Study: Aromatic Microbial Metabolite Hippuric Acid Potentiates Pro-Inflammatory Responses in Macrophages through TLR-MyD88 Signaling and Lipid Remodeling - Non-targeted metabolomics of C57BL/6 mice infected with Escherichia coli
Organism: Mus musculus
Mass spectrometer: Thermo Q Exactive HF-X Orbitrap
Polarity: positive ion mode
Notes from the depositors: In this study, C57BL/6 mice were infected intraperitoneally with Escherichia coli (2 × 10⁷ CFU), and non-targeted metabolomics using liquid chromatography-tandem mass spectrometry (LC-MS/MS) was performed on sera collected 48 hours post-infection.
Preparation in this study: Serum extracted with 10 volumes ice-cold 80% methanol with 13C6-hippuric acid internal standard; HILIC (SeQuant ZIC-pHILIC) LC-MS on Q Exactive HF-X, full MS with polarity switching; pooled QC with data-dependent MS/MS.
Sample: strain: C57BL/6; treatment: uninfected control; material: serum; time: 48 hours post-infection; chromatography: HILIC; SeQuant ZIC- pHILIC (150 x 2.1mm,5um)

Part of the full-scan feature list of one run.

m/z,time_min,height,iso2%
262.165,5.84,2.6e6,-
126.067,5.84,7.9e5,-
179.005,5.84,7.8e5,-
173.137,5.84,2.9e5,-
258.109,5.86,5.6e5,-
144.066,5.86,4.2e5,-
152.071,5.86,4.1e5,-
191.111,5.86,3.6e5,-
141.091,5.86,3.2e5,-
118.077,5.88,2.8e6,-
130.050,5.88,2.7e6,-
220.118,5.88,8.3e5,-
117.714,5.88,7.9e5,-
111.117,5.88,4.6e5,-
244.112,5.88,3.0e5,-
118.093,5.90,2.0e6,-
84.045,5.90,6.2e5,-
228.196,5.90,4.1e5,-
120.066,5.90,3.7e5,-
250.052,5.90,3.2e5,-
268.141,5.92,1.2e6,-
204.099,5.92,1.1e6,-
123.056,5.92,6.6e5,-
114.055,5.92,6.1e5,-
204.138,5.92,5.5e5,-
313.176,5.92,5.3e5,-
142.117,5.92,5.0e5,-
154.073,5.92,3.9e5,-
118.097,5.93,4.6e6,-
118.075,5.93,2.6e6,-
118.081,5.93,1.8e6,-
143.107,5.93,3.2e5,-
204.128,5.95,5.5e6,-
132.099,5.95,1.4e6,-
180.102,5.95,3.3e5,-
204.132,5.97,1.4e6,-
204.112,5.97,1.3e6,-
280.163,5.97,4.8e5,-
288.192,5.97,4.4e5,-
204.134,5.99,9.9e5,-
204.142,5.99,9.4e5,-
206.045,5.99,8.2e5,-
320.182,5.99,5.1e5,-
121.094,5.99,4.3e5,-
118.079,6.01,2.7e6,-
174.113,6.01,6.1e5,-
198.113,6.01,3.9e5,-
118.076,6.03,4.7e6,-
189.087,6.03,4.1e6,-
118.093,6.03,2.8e6,-
118.080,6.03,1.9e6,-
326.379,6.03,5.0e5,-
235.166,6.05,4.4e6,-
118.461,6.05,1.1e6,-
117.714,6.05,8.8e5,-
204.974,6.05,7.3e5,-
203.278,6.05,5.0e5,-
172.061,6.05,4.7e5,-
76.873,6.05,3.7e5,-
119.084,6.07,4.9e6,-
205.121,6.07,3.8e6,22
58.065,6.07,2.9e6,-
145.050,6.07,2.7e6,-
202.212,6.07,1.8e6,-
193.155,6.07,1.3e6,-
321.202,6.07,1.2e6,-
419.316,6.07,9.8e5,-
58.065,6.07,8.9e5,-
59.073,6.07,7.5e5,-
150.027,6.07,7.3e5,-
59.072,6.07,5.3e5,-
133.099,6.08,1.5e6,-
132.114,6.08,1.1e6,-
51.281,6.08,8.7e5,-
51.281,6.08,8.1e5,-
158.082,6.08,3.6e5,-
132.106,6.10,2.1e6,-
204.140,6.10,1.2e6,-
212.089,6.12,1.1e6,-
263.197,6.12,5.9e5,-
115.095,6.12,4.6e5,-
204.158,6.12,4.3e5,-
204.107,6.14,9.9e5,-
218.111,6.14,4.3e5,-
204.147,6.16,1.7e6,-
162.077,6.16,7.0e5,-
180.160,6.16,3.6e5,-
208.061,6.18,8.9e5,-
204.137,6.18,8.4e5,-
212.120,6.18,3.5e5,-
118.098,6.20,1.5e6,-
144.983,6.20,1.2e6,-
173.129,6.20,1.1e6,-
204.102,6.20,9.5e5,-
204.149,6.20,9.3e5,-
162.055,6.20,6.5e5,-
256.166,6.20,5.4e5,-
339.155,6.20,5.4e5,-
143.107,6.20,4.9e5,-
246.134,6.20,2.8e5,-
202.119,6.22,5.0e6,-
241.155,6.22,1.7e6,-
370.234,6.22,1.5e6,-
111.117,6.22,6.5e5,-
199.170,6.22,6.4e5,-
155.107,6.22,5.5e5,-
99.056,6.22,3.1e5,-
195.088,6.23,1.4e6,-
137.081,6.23,6.2e5,-
146.981,6.23,5.8e5,-
329.006,6.23,4.0e5,-
344.228,6.23,3.2e5,-
131.662,6.23,3.0e5,-
205.129,6.25,8.7e5,-
186.113,6.25,7.9e5,-
173.081,6.25,6.9e5,-
201.053,6.25,5.4e5,-
169.127,6.25,4.3e5,-
167.107,6.25,3.6e5,-
123.117,6.25,2.6e5,-
132.099,6.27,1.8e6,-
229.144,6.27,3.0e5,-
107.049,6.27,3.0e5,-
166.144,6.29,5.8e5,-
74.060,6.29,4.0e5,-
251.047,6.29,3.4e5,-
202.119,6.31,6.2e6,-
269.088,6.31,3.6e6,-
118.090,6.31,2.7e6,-
172.134,6.31,2.3e6,-
147.077,6.31,9.4e5,-
131.090,6.31,9.3e5,-
132.091,6.31,7.9e5,-
616.178,6.31,3.5e5,-
342.203,6.31,3.3e5,-
154.073,6.31,3.3e5,-
372.152,6.31,3.3e5,-
131.662,6.31,2.8e5,-
88.076,6.33,4.1e6,-
496.340,6.33,3.4e6,-
520.341,6.33,1.7e6,-
84.081,6.33,1.4e6,-
276.196,6.33,8.8e5,-
129.066,6.33,7.5e5,-
313.176,6.33,6.0e5,-
199.064,6.33,5.6e5,-
163.076,6.33,4.5e5,-
400.183,6.33,3.9e5,-
97.065,6.33,3.5e5,-
344.194,6.33,3.3e5,-
86.090,6.33,3.1e5,-
280.264,6.33,2.8e5,-
132.089,6.35,1.0e6,-
286.105,6.35,5.7e5,-
210.080,6.35,5.2e5,-
212.070,6.35,4.7e5,-
212.112,6.35,3.2e5,-
91.107,6.37,4.1e5,-
132.545,6.37,3.1e5,-
60.045,6.37,3.1e5,-
132.105,6.38,2.8e6,-
212.090,6.38,1.5e6,-
132.115,6.38,1.1e6,-
112.087,6.38,7.3e5,-
80.050,6.38,6.6e5,-
193.134,6.38,5.8e5,-
212.120,6.38,4.8e5,-
283.176,6.38,4.2e5,-
158.118,6.38,2.7e5,-
132.105,6.40,3.2e6,-
343.190,6.40,1.9e6,-
212.103,6.40,1.4e6,-
69.070,6.40,1.3e6,-
213.095,6.40,1.1e6,-
132.107,6.40,7.0e5,-
212.106,6.40,4.5e5,-
82.065,6.40,3.4e5,-
153.091,6.40,2.9e5,-
85.076,6.40,2.7e5,-
83.061,6.42,1.2e6,-
304.249,6.42,6.6e5,-
214.102,6.42,4.1e5,-
473.214,6.42,3.7e5,-
212.082,6.42,2.6e5,-
236.113,6.44,3.5e5,-
350.207,6.44,3.4e5,-
210.113,6.44,2.9e5,-
410.185,6.44,2.7e5,-
330.170,6.44,2.5e5,-
192.066,6.46,1.4e6,-
118.090,6.46,1.0e6,-
136.076,6.46,9.0e5,-
213.124,6.46,8.7e5,-
631.124,6.46,5.5e5,-
115.076,6.46,5.4e5,-
87.094,6.46,5.1e5,-
228.196,6.46,4.0e5,-
383.218,6.46,3.7e5,-
291.032,6.46,3.7e5,-
129.105,6.46,3.5e5,-
